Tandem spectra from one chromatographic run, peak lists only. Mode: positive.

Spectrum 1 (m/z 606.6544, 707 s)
peak;m/z;I (%)
1;109.1077;2
2;123.1224;2
3;132.9903;2
4;211.2098;1
5;254.2310;1
6;267.2573;2
7;267.2937;1
8;268.2658;2
9;276.9934;2
10;282.3138;4
11;284.2935;3
12;285.2900;3
13;293.3126;2
14;299.3423;2
15;300.3263;6
16;310.3442;2
17;323.3371;5
18;324.3300;2
19;327.3766;3
20;328.3573;2
21;352.3604;1
22;354.3771;3
23;388.1303;1
24;471.3218;2
25;590.6485;3
26;591.6707;1
27;603.4311;4
28;606.6552;100

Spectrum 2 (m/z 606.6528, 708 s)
peak;m/z;I (%)
1;211.1101;2
2;234.0181;2
3;239.2305;2
4;262.1146;2
5;267.2681;5
6;282.3147;2
7;284.3179;2
8;296.3338;6
9;297.3325;5
10;298.3115;3
11;323.3326;5
12;324.3593;3
13;328.3650;3
14;340.3609;2
15;341.4072;2
16;352.3538;3
17;352.3919;4
18;354.3770;3
19;357.4017;2
20;471.2790;2
21;564.5556;2
22;589.6478;2
23;590.6520;5
24;592.6450;3
25;603.4414;4
26;604.6283;2
27;604.6807;4
28;606.6512;100

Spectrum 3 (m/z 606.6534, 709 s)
peak;m/z;I (%)
1;111.1220;2
2;181.0861;2
3;257.3034;2
4;265.1055;2
5;266.2841;3
6;267.2647;8
7;268.2770;3
8;271.3186;3
9;282.3292;3
10;286.2780;3
11;296.3199;7
12;298.3140;3
13;299.3127;2
14;311.3360;2
15;323.3277;5
16;327.3825;3
17;328.3559;3
18;352.3917;6
19;353.4062;2
20;521.5770;2
21;604.4449;3
22;604.6015;2
23;604.6447;3
24;606.6544;100

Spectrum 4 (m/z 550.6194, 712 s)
peak;m/z;I (%)
1;98.1091;2
2;109.1063;4
3;123.1211;3
4;149.0082;2
5;163.0710;2
6;197.0121;2
7;240.2684;2
8;256.3002;5
9;267.2715;11
10;269.2752;2
11;282.3145;2
12;284.3314;6
13;285.3256;2
14;293.1346;2
15;296.3314;28
16;297.3358;11
17;298.3348;2
18;299.3531;2
19;300.3320;5
20;311.2422;2
21;314.3079;5
22;338.3923;2
23;407.2072;2
24;534.5556;2
25;534.5974;12
26;548.5534;2
27;548.6203;7
28;550.6232;100

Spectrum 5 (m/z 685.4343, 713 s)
peak;m/z;I (%)
1;142.9818;5
2;169.0525;6
3;265.2553;7
4;370.2383;5
5;485.0042;5
6;628.6051;6
7;682.6328;7
8;683.4453;5
9;685.4358;100

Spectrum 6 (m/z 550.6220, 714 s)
peak;m/z;I (%)
1;115.1359;1
2;154.1599;1
3;233.0303;1
4;243.2897;1
5;267.2678;13
6;268.2712;4
7;270.3198;1
8;281.2825;2
9;282.3103;2
10;284.3288;5
11;285.3062;3
12;292.3246;2
13;296.2937;6
14;296.3290;30
15;297.3355;6
16;298.3138;2
17;298.3468;9
18;299.3165;2
19;299.3528;1
20;300.3233;6
21;312.3709;2
22;314.3072;4
23;326.3851;2
24;352.4118;1
25;509.0033;1
26;534.5963;8
27;548.6100;9
28;550.6237;100

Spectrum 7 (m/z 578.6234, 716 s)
peak;m/z;I (%)
1;170.1888;4
2;205.0434;4
3;254.2820;8
4;256.3046;7
5;267.2631;5
6;268.2992;6
7;284.2874;5
8;284.3452;4
9;285.2967;4
10;294.2763;4
11;295.2947;5
12;296.3207;9
13;298.3141;4
14;300.2981;5
15;300.3267;8
16;310.3503;9
17;314.3055;4
18;324.3634;12
19;325.3657;6
20;327.3797;5
21;352.3970;11
22;356.3905;4
23;384.4256;4
24;492.5392;4
25;497.0289;4
26;576.5777;5
27;576.6417;6
28;578.6264;100

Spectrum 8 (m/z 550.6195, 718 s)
peak;m/z;I (%)
1;175.0113;2
2;209.1078;2
3;240.2692;2
4;255.1285;2
5;267.2677;11
6;268.2697;4
7;268.3019;3
8;277.1759;2
9;282.3089;2
10;284.3328;7
11;296.3320;36
12;297.3119;3
13;297.3346;6
14;298.3101;5
15;298.3475;3
16;300.3293;3
17;314.3017;5
18;327.3774;2
19;340.3911;2
20;459.9928;2
21;487.3178;2
22;508.9900;2
23;534.5544;2
24;534.5927;6
25;535.6075;4
26;547.3969;3
27;548.6061;5
28;550.6238;100

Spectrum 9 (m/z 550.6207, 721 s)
peak;m/z;I (%)
1;101.0707;2
2;109.1078;1
3;177.1326;2
4;186.1569;2
5;195.1886;1
6;242.2795;4
7;267.2662;12
8;268.2641;2
9;268.2968;2
10;270.3152;3
11;284.3268;3
12;286.3371;2
13;296.3312;25
14;297.3319;5
15;298.3092;4
16;298.3428;6
17;300.3271;3
18;313.1368;1
19;314.3039;5
20;324.3615;2
21;326.3787;2
22;338.3813;2
23;370.9823;2
24;457.2378;2
25;534.5616;7
26;535.5890;2
27;548.6015;5
28;550.6220;100

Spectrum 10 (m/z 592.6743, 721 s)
peak;m/z;I (%)
1;116.1104;1
2;155.0685;1
3;175.9875;1
4;272.2933;1
5;280.2575;1
6;282.2791;1
7;284.3281;1
8;285.3339;1
9;300.2905;1
10;311.3235;1
11;328.3142;1
12;339.3811;1
13;340.3994;2
14;356.3865;6
15;357.3915;1
16;447.2811;1
17;533.4079;1
18;576.6185;1
19;590.5647;1
20;590.6577;3
21;592.6736;100

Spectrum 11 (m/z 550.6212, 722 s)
peak;m/z;I (%)
1;124.0565;1
2;154.9626;2
3;189.0500;2
4;197.0803;2
5;267.2670;13
6;268.2670;2
7;270.3167;2
8;282.3190;4
9;284.2939;3
10;284.3269;4
11;285.3381;2
12;294.2736;2
13;296.2886;3
14;296.3294;46
15;297.3358;4
16;298.3135;8
17;298.3481;6
18;299.3464;2
19;300.3271;4
20;314.3002;3
21;326.3548;2
22;354.3617;2
23;509.0456;2
24;534.5625;3
25;534.6048;5
26;548.5743;4
27;548.6136;5
28;550.6163;100

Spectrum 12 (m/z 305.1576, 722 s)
peak;m/z;I (%)
1;212.2415;4
2;246.1134;5
3;249.1015;7
4;287.1264;5
5;303.1370;8
6;303.3005;4
7;305.1557;100

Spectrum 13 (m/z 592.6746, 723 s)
peak;m/z;I (%)
1;127.0766;1
2;170.1981;1
3;233.0797;1
4;270.2768;1
5;272.2899;1
6;284.3371;2
7;291.1629;1
8;300.3290;1
9;310.3170;1
10;327.3466;1
11;338.3698;1
12;340.3935;2
13;341.3986;1
14;356.3875;8
15;357.3959;1
16;536.6119;1
17;589.5506;1
18;590.6641;6
19;592.6734;100

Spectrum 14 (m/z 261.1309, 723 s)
peak;m/z;I (%)
1;104.0692;8
2;168.0830;7
3;175.1170;7
4;179.1060;6
5;184.1077;5
6;191.0459;7
7;253.9115;6
8;261.1286;100

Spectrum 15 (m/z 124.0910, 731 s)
peak;m/z;I (%)
1;96.0816;4
2;106.0717;4
3;107.0623;7
4;108.0608;6
5;110.9656;5
6;121.0993;6
7;122.0958;12
8;124.0904;100

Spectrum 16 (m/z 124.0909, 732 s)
peak;m/z;I (%)
1;95.0646;7
2;107.0656;16
3;108.0706;4
4;110.0743;6
5;121.0966;8
6;122.1008;13
7;124.0910;100

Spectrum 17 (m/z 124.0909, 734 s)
peak;m/z;I (%)
1;106.0618;1
2;107.0645;8
3;108.0714;3
4;120.0842;2
5;121.0936;4
6;122.0999;13
7;124.0909;100

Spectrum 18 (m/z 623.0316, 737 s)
peak;m/z;I (%)
1;269.9358;5
2;287.9456;4
3;289.9408;8
4;290.9305;4
5;291.9425;6
6;292.9237;4
7;329.9573;5
8;331.9532;12
9;333.9483;4
10;351.9576;10
11;353.9551;5
12;373.9622;5
13;391.9724;6
14;393.9706;20
15;395.9634;5
16;411.9757;4
17;413.9752;14
18;415.9695;14
19;455.9829;20
20;457.9846;8
21;475.9914;21
22;477.9896;38
23;478.9934;5
24;540.0058;100
25;541.0128;12
26;558.0158;36
27;559.0203;5
28;623.0328;85

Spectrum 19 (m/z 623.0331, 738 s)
peak;m/z;I (%)
1;125.9958;5
2;245.9378;4
3;248.9777;4
4;269.9369;4
5;274.9324;5
6;287.9518;4
7;289.9410;8
8;290.9279;6
9;309.9457;4
10;329.9587;5
11;331.9518;15
12;333.9468;5
13;351.9574;9
14;353.9552;8
15;373.9687;5
16;391.9731;4
17;393.9685;26
18;413.9760;18
19;415.9733;19
20;455.9865;24
21;457.9878;7
22;475.9930;29
23;477.9877;37
24;478.9866;7
25;540.0048;100
26;541.0063;11
27;558.0158;44
28;623.0295;94

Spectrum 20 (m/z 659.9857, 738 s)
peak;m/z;I (%)
1;121.1037;6
2;163.1547;5
3;204.0986;6
4;206.1934;33
5;208.2067;100
6;209.2051;25
7;216.9275;5
8;226.9709;5
9;277.1174;6
10;326.8118;6
11;336.3253;23
12;337.3241;5
13;339.3403;6
14;342.7756;6
15;347.0143;6
16;356.1636;6
17;391.1848;6
18;418.7566;6
19;463.2372;8
20;500.3391;6
21;500.4726;8
22;502.4980;56
23;503.4990;16
24;520.5121;51
25;521.5127;20
26;522.5093;7
27;602.4957;5
28;642.3773;6

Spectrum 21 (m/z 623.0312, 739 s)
peak;m/z;I (%)
1;269.9350;4
2;287.9458;5
3;289.9423;6
4;291.9411;3
5;311.9439;3
6;329.9593;5
7;331.9561;12
8;333.9453;4
9;351.9595;7
10;353.9536;6
11;373.9590;6
12;393.9702;21
13;395.9645;5
14;413.9767;12
15;415.9738;12
16;455.9867;20
17;457.9811;4
18;475.9927;21
19;477.9881;43
20;478.9868;4
21;540.0062;100
22;541.0092;10
23;558.0159;38
24;623.0313;83

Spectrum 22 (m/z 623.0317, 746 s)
peak;m/z;I (%)
1;125.9956;4
2;269.9386;4
3;274.9313;4
4;287.9471;3
5;289.9438;8
6;290.9279;4
7;309.9500;4
8;311.9474;4
9;329.9586;4
10;331.9531;12
11;351.9590;10
12;353.9549;4
13;373.9618;5
14;391.9735;4
15;393.9706;22
16;395.9685;4
17;411.9798;4
18;413.9767;17
19;415.9716;17
20;455.9875;19
21;457.9838;7
22;475.9912;25
23;477.9877;40
24;478.9932;4
25;540.0061;100
26;541.0082;12
27;558.0159;34
28;623.0325;92

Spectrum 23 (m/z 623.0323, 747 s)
peak;m/z;I (%)
1;248.9817;4
2;269.9360;6
3;287.9477;4
4;289.9421;7
5;290.9287;4
6;291.9402;5
7;311.9474;4
8;329.9569;4
9;331.9528;10
10;333.9499;4
11;349.9652;4
12;351.9610;9
13;353.9554;5
14;373.9640;4
15;393.9698;24
16;395.9643;5
17;413.9748;15
18;415.9718;14
19;455.9868;19
20;457.9831;7
21;475.9933;21
22;477.9896;37
23;478.9871;4
24;540.0067;100
25;541.0093;12
26;558.0170;30
27;559.0213;4
28;623.0328;87

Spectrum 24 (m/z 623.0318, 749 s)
peak;m/z;I (%)
1;269.9373;4
2;287.9487;4
3;289.9422;6
4;290.9272;5
5;329.9587;4
6;331.9538;11
7;333.9512;5
8;351.9601;9
9;352.9447;4
10;353.9556;5
11;393.9699;21
12;395.9654;4
13;413.9762;13
14;415.9716;12
15;455.9865;19
16;457.9821;7
17;475.9930;21
18;477.9879;38
19;478.9923;5
20;540.0059;97
21;541.0110;12
22;558.0170;31
23;559.0182;4
24;623.0323;100

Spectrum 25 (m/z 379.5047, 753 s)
peak;m/z;I (%)
1;113.9716;13
2;115.9631;39
3;131.9802;18
4;133.9745;100
5;134.9799;8
6;151.9843;48
7;175.9789;8
8;191.0217;8
9;191.9615;11
10;204.8938;12
11;204.9739;9
12;230.8302;9
13;240.9112;19
14;248.9869;9
15;258.9199;19
16;266.9135;15
17;269.9406;10
18;274.9315;8
19;289.9512;10
20;298.9879;9
21;306.8640;11
22;314.8496;17
23;331.9541;14
24;332.8567;10
25;353.9532;12
26;355.9437;11
27;373.9674;11
28;374.9396;9

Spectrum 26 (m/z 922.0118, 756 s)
peak;m/z;I (%)
1;197.0278;3
2;212.9876;2
3;221.0371;2
4;230.8874;3
5;240.9173;2
6;253.8997;2
7;266.9164;3
8;280.8908;2
9;301.1393;2
10;498.1489;3
11;575.3071;2
12;602.0369;3
13;622.0214;11
14;631.7765;2
15;644.0050;2
16;694.0370;2
17;695.9485;2
18;705.9949;5
19;723.9904;3
20;790.0004;6
21;811.2242;2
22;887.2518;2
23;904.1539;3
24;922.0160;100

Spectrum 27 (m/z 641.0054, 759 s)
peak;m/z;I (%)
1;105.9918;11
2;155.9809;11
3;248.9772;9
4;250.9327;21
5;455.9926;10
6;458.6910;11
7;474.7321;11
8;482.7088;12
9;491.2352;9
10;491.7852;13
11;496.7425;10
12;511.2032;9
13;540.0007;16
14;553.1077;10
15;582.0104;10
16;584.2732;9
17;588.7861;9
18;598.7723;9
19;599.1268;9
20;601.9503;15
21;602.0249;100
22;603.0330;17
23;622.0450;14
24;623.0316;14

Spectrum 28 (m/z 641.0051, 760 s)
peak;m/z;I (%)
1;222.9271;5
2;250.0976;5
3;274.9398;6
4;359.1869;5
5;453.9937;6
6;455.9996;5
7;457.7822;6
8;483.6927;5
9;487.8458;7
10;522.0129;6
11;527.2111;5
12;527.8524;6
13;538.0084;5
14;541.0046;6
15;562.0200;6
16;582.0277;5
17;583.2023;6
18;592.7563;5
19;596.8376;5
20;601.9753;10
21;602.0213;100
22;603.0233;12
23;622.0376;22
24;623.0423;5
25;631.4707;6
26;637.9683;7
27;641.0101;24

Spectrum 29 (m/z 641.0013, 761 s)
peak;m/z;I (%)
1;184.0737;6
2;204.8956;9
3;228.9432;6
4;250.9420;8
5;332.8794;5
6;332.9301;5
7;380.8879;5
8;382.7793;6
9;386.8426;6
10;404.0082;6
11;457.6946;6
12;518.0043;11
13;532.1486;5
14;536.7645;5
15;539.0879;6
16;539.4196;6
17;540.0065;8
18;541.4465;10
19;553.7100;6
20;560.7420;6
21;580.9383;6
22;582.0225;16
23;601.9202;6
24;602.0253;100
25;603.0270;22
26;604.0104;7
27;619.9589;5
28;622.0311;8

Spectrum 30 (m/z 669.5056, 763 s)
peak;m/z;I (%)
1;426.9131;2
2;474.3434;2
3;520.7717;3
4;540.0013;9
5;541.0093;2
6;582.0177;4
7;602.0286;15
8;603.0132;3
9;603.0511;5
10;622.0304;100
11;623.0289;11
12;630.4775;2
13;641.0039;5
14;648.9929;2

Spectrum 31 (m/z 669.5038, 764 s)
peak;m/z;I (%)
1;239.0900;2
2;477.9804;3
3;493.7722;2
4;531.8001;2
5;540.0079;10
6;582.0103;2
7;602.0200;21
8;603.0155;3
9;621.8115;2
10;622.0287;100
11;623.0371;20
12;624.0209;4

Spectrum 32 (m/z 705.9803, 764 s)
peak;m/z;I (%)
1;132.9785;9
2;151.9792;10
3;152.9802;7
4;180.9208;8
5;246.9124;6
6;258.9569;9
7;283.9256;6
8;319.7353;6
9;370.9704;7
10;375.2451;6
11;383.9882;6
12;454.9818;6
13;518.0038;9
14;559.0114;6
15;570.6473;7
16;581.9971;6
17;583.0102;9
18;587.7348;6
19;598.8508;6
20;602.0240;38
21;622.0302;27
22;639.9533;7
23;643.9363;6
24;644.0097;100
25;645.0139;22
26;687.0099;6
27;689.9217;8
28;705.9908;28

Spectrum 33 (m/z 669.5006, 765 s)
peak;m/z;I (%)
1;289.9449;2
2;434.9784;2
3;441.2357;2
4;477.9807;3
5;540.0065;10
6;541.0251;2
7;558.0223;2
8;582.0319;3
9;592.8089;2
10;602.0253;24
11;603.0339;3
12;604.0319;3
13;621.9501;3
14;622.0315;100
15;623.0224;21
16;624.0344;3
17;641.0045;4
18;648.9889;2
19;649.4869;3

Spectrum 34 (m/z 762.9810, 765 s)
peak;m/z;I (%)
1;362.9164;7
2;457.9948;7
3;476.8465;9
4;477.9917;8
5;502.0017;14
6;540.0022;38
7;541.0001;11
8;564.0264;11
9;602.0225;84
10;603.0359;11
11;622.0314;30
12;623.9121;8
13;655.9596;12
14;675.9581;9
15;675.9965;7
16;676.9666;11
17;677.9694;62
18;678.9711;9
19;693.9513;10
20;695.9771;100
21;696.9765;12
22;705.9830;19
23;711.9590;8
24;721.9524;49
25;722.9722;13
26;738.9913;9
27;739.9683;47
28;740.9874;9

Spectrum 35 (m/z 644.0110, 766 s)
peak;m/z;I (%)
1;164.9037;6
2;168.0037;7
3;243.9538;5
4;250.9352;7
5;266.9103;8
6;360.9044;6
7;379.2987;5
8;435.9889;5
9;455.9949;9
10;475.9995;5
11;491.7075;6
12;517.9981;12
13;521.9937;5
14;524.7684;6
15;533.7498;6
16;537.7355;5
17;538.0286;9
18;562.0192;16
19;581.9991;13
20;583.0050;11
21;602.0209;73
22;603.0208;12
23;619.9554;6
24;622.0197;12
25;623.0362;6
26;637.9767;8
27;641.0150;8
28;644.0099;100

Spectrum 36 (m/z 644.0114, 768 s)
peak;m/z;I (%)
1;183.9506;6
2;188.9155;6
3;230.0547;6
4;240.9055;6
5;249.0373;6
6;312.9262;8
7;333.9462;7
8;368.7900;7
9;373.9694;6
10;388.7672;6
11;417.9594;8
12;433.9786;6
13;456.7903;8
14;457.9725;6
15;459.1351;6
16;516.0111;6
17;518.0000;8
18;520.0179;5
19;538.0093;6
20;539.9785;6
21;562.0056;8
22;582.0088;18
23;602.0232;74
24;603.0214;15
25;604.0148;7
26;619.9684;6
27;623.0330;6
28;644.0107;100

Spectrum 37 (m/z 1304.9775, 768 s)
peak;m/z;I (%)
1;271.0758;5
2;559.0062;6
3;622.0276;50
4;623.0300;21
5;644.0209;9
6;683.9532;16
7;685.9506;10
8;701.9625;100
9;702.9813;15
10;703.9680;45
11;704.9674;11
12;706.0053;8
13;709.6882;6
14;712.9514;6
15;713.9528;10
16;724.9780;6
17;791.0522;8
18;792.7822;6
19;826.6239;6
20;828.7628;7
21;849.1635;6
22;870.7704;6
23;903.6526;6
24;945.1579;6
25;1037.1560;6
26;1129.6614;10
27;1238.7793;7
28;1304.9775;30

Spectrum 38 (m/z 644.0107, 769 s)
peak;m/z;I (%)
1;109.1108;9
2;227.0988;7
3;246.0675;7
4;250.9447;6
5;267.9062;7
6;332.9390;6
7;351.9490;6
8;371.9792;10
9;438.9505;7
10;442.6876;6
11;455.9854;8
12;508.0273;6
13;517.9988;8
14;523.0150;6
15;539.9911;6
16;540.0340;9
17;541.1628;6
18;562.0163;13
19;581.9524;7
20;582.0214;15
21;601.9080;7
22;602.0246;83
23;603.0242;22
24;622.0267;20
25;623.0320;7
26;623.9783;7
27;637.9779;14
28;644.0085;100

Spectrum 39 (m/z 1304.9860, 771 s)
peak;m/z;I (%)
1;622.0237;46
2;637.9522;5
3;645.7244;5
4;683.9422;9
5;700.5012;5
6;701.9597;100
7;702.9623;12
8;703.9601;30
9;704.9522;7
10;711.9663;6
11;726.9914;5
12;874.1804;6
13;890.0397;6
14;902.0246;5
15;909.7721;5
16;940.7934;5
17;981.8646;6
18;991.4338;8
19;999.7458;6
20;1059.5861;5
21;1162.6241;6
22;1304.9862;18

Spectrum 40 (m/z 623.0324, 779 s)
peak;m/z;I (%)
1;269.9377;4
2;287.9475;5
3;289.9424;6
4;290.9274;4
5;291.9381;5
6;329.9563;4
7;331.9537;12
8;351.9590;10
9;353.9549;5
10;373.9651;4
11;393.9702;23
12;395.9658;4
13;413.9758;15
14;415.9721;14
15;455.9867;22
16;457.9821;6
17;475.9929;24
18;477.9889;40
19;478.9871;5
20;540.0057;100
21;541.0087;12
22;558.0166;35
23;623.0319;99

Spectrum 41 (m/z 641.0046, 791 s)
peak;m/z;I (%)
1;243.9022;5
2;360.9963;6
3;393.9732;5
4;424.3753;6
5;517.9976;10
6;521.9996;5
7;582.0140;12
8;602.0225;100
9;603.0206;23
10;604.0174;7
11;622.0258;13
12;623.0259;6
13;640.9980;20

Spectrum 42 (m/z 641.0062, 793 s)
peak;m/z;I (%)
1;353.1875;5
2;379.8514;5
3;393.9839;6
4;397.9240;5
5;410.1596;6
6;517.9984;8
7;538.0098;6
8;540.0115;14
9;541.0185;6
10;561.9851;6
11;582.0257;7
12;602.0263;100
13;603.0211;11
14;604.0229;7
15;641.0129;10

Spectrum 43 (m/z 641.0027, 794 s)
peak;m/z;I (%)
1;156.9892;5
2;226.9467;5
3;288.9137;5
4;477.7702;6
5;543.3871;6
6;582.0217;19
7;601.9393;7
8;602.0248;100
9;603.0347;15
10;604.0399;11
11;621.9226;6
12;641.0002;25

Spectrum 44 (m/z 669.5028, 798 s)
peak;m/z;I (%)
1;192.9973;3
2;372.2314;3
3;393.0244;3
4;393.9071;3
5;457.7502;3
6;540.0020;10
7;602.0247;12
8;603.0193;9
9;622.0311;100
10;623.0345;19
11;624.0345;12
12;624.0965;5
13;641.0131;6
14;641.5019;4
15;649.0457;3

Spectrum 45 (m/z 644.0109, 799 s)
peak;m/z;I (%)
1;164.9955;6
2;309.9561;8
3;332.9463;5
4;366.0592;6
5;378.8004;6
6;412.7541;7
7;435.9835;8
8;463.8203;6
9;538.0059;6
10;565.6956;6
11;582.0387;7
12;583.0311;9
13;602.0174;73
14;602.9224;6
15;603.0303;12
16;604.0519;8
17;640.9850;8
18;644.0084;100

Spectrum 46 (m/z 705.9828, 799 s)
peak;m/z;I (%)
1;234.9044;5
2;517.0100;5
3;582.0159;6
4;582.0575;5
5;602.0140;40
6;602.0722;9
7;603.0128;19
8;622.0414;9
9;623.0266;7
10;641.0045;6
11;644.0081;100
12;645.0091;21
13;657.9905;5
14;685.9493;7
15;703.9943;7
16;705.9752;45

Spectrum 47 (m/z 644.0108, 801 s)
peak;m/z;I (%)
1;100.0042;8
2;181.9555;5
3;185.9523;5
4;247.9401;5
5;248.9910;7
6;264.9705;5
7;421.0067;6
8;517.9971;8
9;545.9110;6
10;582.0164;7
11;602.0217;48
12;603.0367;11
13;622.0292;6
14;644.0085;100

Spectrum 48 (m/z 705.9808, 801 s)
peak;m/z;I (%)
1;188.0283;6
2;366.9632;7
3;441.3961;5
4;582.0145;7
5;602.0200;41
6;622.0422;9
7;643.9371;6
8;644.0117;100
9;645.0198;18
10;652.7528;5
11;659.9681;5
12;666.9467;5
13;685.9947;6
14;689.9611;6
15;705.9832;72

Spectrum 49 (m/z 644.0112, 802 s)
peak;m/z;I (%)
1;186.9658;6
2;191.0510;6
3;233.0050;5
4;249.9671;6
5;363.9667;6
6;394.9517;7
7;412.9644;6
8;479.0087;6
9;483.0841;5
10;517.9605;7
11;540.0166;11
12;545.2106;5
13;559.9702;6
14;582.0261;6
15;602.0159;54
16;603.0059;8
17;603.0460;9
18;619.9801;7
19;622.0236;8
20;639.9763;8
21;644.0122;100

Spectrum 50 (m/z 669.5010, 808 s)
peak;m/z;I (%)
1;227.0411;5
2;289.9326;3
3;354.9305;4
4;433.9056;4
5;477.9838;4
6;496.9642;4
7;540.0186;11
8;558.0240;4
9;559.0121;4
10;573.9608;3
11;602.0363;9
12;615.9082;3
13;621.9741;7
14;622.0330;100
15;622.1302;3
16;623.0309;23
17;624.0432;7

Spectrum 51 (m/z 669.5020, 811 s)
peak;m/z;I (%)
1;217.0923;4
2;290.9341;3
3;290.9810;3
4;393.9652;6
5;475.9909;6
6;477.9843;5
7;540.0152;10
8;543.0236;3
9;602.0324;11
10;621.9510;3
11;622.0332;100
12;622.9978;5
13;623.0408;17

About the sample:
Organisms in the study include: Trachymyrmex septentrionalis, Trichoderma sp. JKS1884
Acquired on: maXis
Sample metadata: extract: dichloromethane:methanol 2:1; treatment: Trichoderma sp. JKS1884; material: ants; time: day 4
Project: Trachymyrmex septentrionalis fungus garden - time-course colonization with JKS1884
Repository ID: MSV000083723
